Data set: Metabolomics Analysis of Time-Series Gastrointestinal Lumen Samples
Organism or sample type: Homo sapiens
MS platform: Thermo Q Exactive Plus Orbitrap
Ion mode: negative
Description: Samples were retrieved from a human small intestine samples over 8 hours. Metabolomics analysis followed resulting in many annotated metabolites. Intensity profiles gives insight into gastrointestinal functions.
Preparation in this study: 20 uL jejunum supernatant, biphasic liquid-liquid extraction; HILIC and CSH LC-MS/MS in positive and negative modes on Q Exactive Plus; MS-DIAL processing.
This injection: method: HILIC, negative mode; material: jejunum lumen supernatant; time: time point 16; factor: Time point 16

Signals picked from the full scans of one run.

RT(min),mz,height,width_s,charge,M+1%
5.19,236.055,2.2e5,12,-,-
5.20,115.013,9.4e4,1,-,-
5.21,201.025,1.1e5,3,-,-
5.22,116.927,1.6e5,2,-,-
5.22,61.987,1.5e5,2,-,-
5.22,115.013,1.1e5,2,-,-
5.22,158.019,9.8e4,3,-,-
5.22,124.068,7.9e4,5,-,-
5.22,197.807,9.2e4,3,-,-
5.23,115.919,1.9e5,2,-,-
5.23,232.058,1.4e5,5,-,-
5.23,65.013,2.0e5,5,-,-
5.23,225.068,1.6e5,4,2,24
5.24,494.257,1.1e5,5,1,36
5.24,115.019,7.9e4,16,-,-
5.24,112.984,3.3e5,6,-,-
5.24,390.238,2.2e5,3,1,26
5.24,116.927,1.7e5,3,-,-
5.25,639.410,1.3e5,3,1,39
5.25,429.074,8.8e4,2,1,21
5.25,115.919,2.1e5,4,-,-
5.26,524.267,4.3e5,2,1,30
5.26,112.984,3.1e5,8,-,-
5.26,61.987,1.6e5,3,-,-
5.26,261.630,1.1e5,2,2,32
5.28,100.932,4.8e5,3,-,-
5.28,225.058,8.9e4,4,-,-
5.28,140.984,8.3e4,7,-,-
5.29,160.840,1.9e5,4,-,-
5.29,534.249,1.8e5,4,1,30
5.29,162.838,1.7e5,4,-,-
5.29,197.807,1.1e5,2,-,-
5.29,195.809,8.0e4,2,-,-
5.31,96.958,7.7e4,10,-,-
5.31,511.761,2.5e5,2,-,-
5.31,256.627,2.4e5,2,2,27
5.31,289.623,7.5e4,2,-,-
5.32,515.265,4.3e5,3,1,18
5.32,128.067,4.2e5,3,-,-
5.32,254.622,3.8e5,3,2,32
5.32,128.070,2.1e5,3,-,-
5.32,128.317,1.2e5,3,-,-
5.32,134.893,1.0e5,4,-,-
5.32,768.904,7.8e4,2,2,103
5.32,754.394,1.6e5,2,1,38
5.32,315.126,1.5e5,3,2,35
5.32,512.062,1.3e5,2,1,31
5.32,339.092,7.7e4,3,-,-
5.34,561.378,9.5e4,3,1,46
5.34,100.932,4.6e5,4,-,-
5.34,169.832,2.1e5,2,-,-
5.34,167.835,1.8e5,2,-,-
5.34,195.809,1.1e5,2,-,-
5.34,171.830,1.1e5,2,-,-
5.34,623.378,8.3e4,3,1,38
5.34,65.013,2.3e5,10,-,-
5.34,197.807,1.4e5,2,-,-
5.35,75.007,9.4e4,31,-,-
5.35,277.095,4.1e5,4,1,13
5.35,203.159,3.0e5,3,1,7
5.35,304.114,1.6e5,3,1,14
5.35,390.238,1.6e5,3,1,22
5.36,483.244,3.5e5,2,1,22
5.36,690.432,1.3e5,3,1,36
5.37,155.033,1.2e5,4,1,6
5.37,462.285,5.5e5,4,1,32
5.39,449.253,4.4e5,3,1,28
5.40,507.271,9.7e4,3,1,29
5.41,225.068,3.7e5,3,2,22
5.41,506.311,2.4e5,2,1,25
5.41,462.321,1.2e5,2,1,24
5.42,497.276,8.8e4,3,-,-
5.42,251.078,4.2e5,3,1,11
5.42,487.326,1.3e5,2,1,31
5.42,511.301,7.5e4,9,-,-
5.43,516.292,8.2e4,8,1,32
5.43,542.224,8.7e4,3,-,-
5.43,140.984,8.7e4,5,-,-
5.43,87.007,1.6e5,8,-,-
5.44,612.329,2.0e5,3,1,32
5.44,235.071,8.7e4,4,-,-
5.44,65.013,1.8e5,1,-,-
5.44,61.987,1.5e5,2,-,-
5.44,508.236,8.9e4,3,1,36
5.45,112.984,3.2e5,7,-,-
5.45,116.927,1.9e5,7,-,-
5.45,232.058,1.7e5,3,2,24
5.45,287.089,8.3e4,3,-,-
5.45,588.329,4.8e5,2,1,35
5.45,351.092,2.8e5,3,1,16
5.45,473.274,2.3e5,2,1,27
5.45,297.118,1.8e5,3,1,13
5.45,195.086,1.3e5,4,-,-
5.45,647.379,1.0e5,3,1,41
5.45,199.071,7.8e4,4,-,-
5.45,305.087,7.6e4,3,-,-
5.45,100.932,4.4e5,6,-,-
5.45,590.345,2.8e5,2,1,31
5.45,341.063,1.9e5,3,1,16
5.45,275.113,1.2e5,8,-,-
5.45,568.330,8.0e4,3,1,37
5.46,65.013,2.0e5,2,-,-
5.47,136.861,2.5e5,21,-,-
5.47,509.310,2.0e5,5,1,24
5.47,61.987,1.7e5,3,-,-
5.47,510.288,1.7e5,2,-,-
5.47,191.055,1.6e5,9,1,8
5.47,367.102,1.1e5,9,-,-
5.47,165.018,8.6e4,9,-,-
5.48,510.252,1.5e5,2,1,26
5.48,165.075,1.3e5,3,-,-
5.48,586.313,9.5e4,2,1,29
5.49,471.259,1.2e5,2,1,27
5.49,197.807,8.2e4,1,-,-
5.49,160.840,1.3e5,1,-,-
5.49,162.838,1.2e5,1,-,-
5.49,266.587,1.1e5,2,-,-
5.49,169.832,2.1e5,1,-,-
5.49,167.835,1.8e5,1,-,-
5.49,497.288,1.6e5,2,-,-
5.49,171.830,9.9e4,1,-,-
5.49,538.283,8.7e4,2,1,41
5.50,564.329,2.4e5,2,-,-
5.50,134.893,1.1e5,2,-,-
5.50,100.932,4.4e5,5,-,-
5.50,566.276,1.0e5,2,1,30
5.50,562.315,9.1e4,1,-,-
5.50,555.315,1.3e5,3,-,-
5.52,331.012,1.9e5,4,-,-
5.53,495.242,3.5e5,3,-,-
5.53,501.361,3.2e5,3,-,-
5.53,246.074,2.3e5,2,-,-
5.53,125.073,2.2e5,3,-,-
5.53,125.071,1.8e5,3,-,-
5.54,124.825,5.7e5,3,-,-
5.54,495.233,3.2e5,2,-,-
5.54,501.371,3.1e5,2,-,-
5.54,125.076,8.8e4,4,-,-
5.54,212.068,7.8e4,2,-,-
5.54,212.080,7.6e4,2,-,-
5.55,480.277,4.5e5,3,1,38
5.55,499.077,3.0e5,3,-,-
5.55,225.069,1.3e5,2,-,-
5.56,132.866,5.4e5,2,-,-
5.56,65.013,2.0e5,6,-,-
5.57,464.300,5.9e5,3,1,29
5.57,568.361,4.3e5,2,1,32
5.57,286.621,1.8e5,2,2,33
5.57,591.316,9.2e4,2,-,-
5.57,589.300,7.5e4,1,-,-
5.57,739.261,1.4e5,2,1,45
5.57,566.276,9.9e4,4,1,38
5.57,611.369,9.3e4,1,-,-
5.57,283.643,8.7e4,1,-,-
5.58,566.345,6.3e5,2,1,29
5.58,164.056,4.0e5,3,-,-
5.58,162.838,7.9e4,2,-,-
5.58,171.830,7.9e4,3,-,-
5.59,134.863,4.4e5,41,-,-
5.59,134.893,1.1e5,4,-,-
5.59,487.197,9.8e4,2,1,30
5.59,248.095,1.9e5,4,1,17
5.59,136.862,1.8e5,41,-,-
5.59,169.832,1.5e5,3,-,-
5.59,167.835,1.5e5,2,-,-
5.59,132.866,6.2e5,6,-,-
5.59,498.086,2.0e5,2,-,-
5.59,588.266,8.8e4,2,1,30
5.59,160.840,7.4e4,2,-,-
5.60,100.932,4.6e5,13,-,-
5.60,294.626,1.7e5,3,2,49
5.60,564.329,5.9e5,2,1,29
5.60,450.312,1.2e5,19,-,-
5.60,459.295,1.1e5,2,-,-
5.61,112.984,2.4e5,4,-,-
5.61,431.173,9.3e4,2,-,-
5.62,328.161,2.5e5,2,2,32
5.62,478.292,5.9e5,2,1,28
5.62,463.234,5.3e5,3,1,28
5.62,60.037,2.9e5,2,-,-
5.62,480.309,1.1e5,2,1,46
5.62,191.055,9.6e4,4,-,-
5.62,60.038,9.4e4,2,-,-
5.62,135.082,8.8e4,2,-,-
5.62,530.301,8.7e4,2,-,-
5.62,392.231,7.8e4,2,-,-
5.62,60.148,7.8e4,2,-,-
5.63,484.272,5.5e5,2,1,31
5.63,356.254,3.6e5,3,1,23
5.63,514.137,1.6e5,3,1,27
5.63,727.353,1.4e5,2,1,52
5.63,300.636,1.1e5,4,2,41
5.63,483.258,9.5e4,3,-,-
5.63,240.074,8.5e4,2,-,-
5.63,492.332,8.0e4,3,1,39
5.63,287.618,7.5e4,2,2,25
5.64,65.013,1.7e5,9,-,-
5.64,473.217,1.3e5,2,1,23
5.64,577.372,8.4e4,3,1,34
5.65,538.313,3.1e5,3,1,38
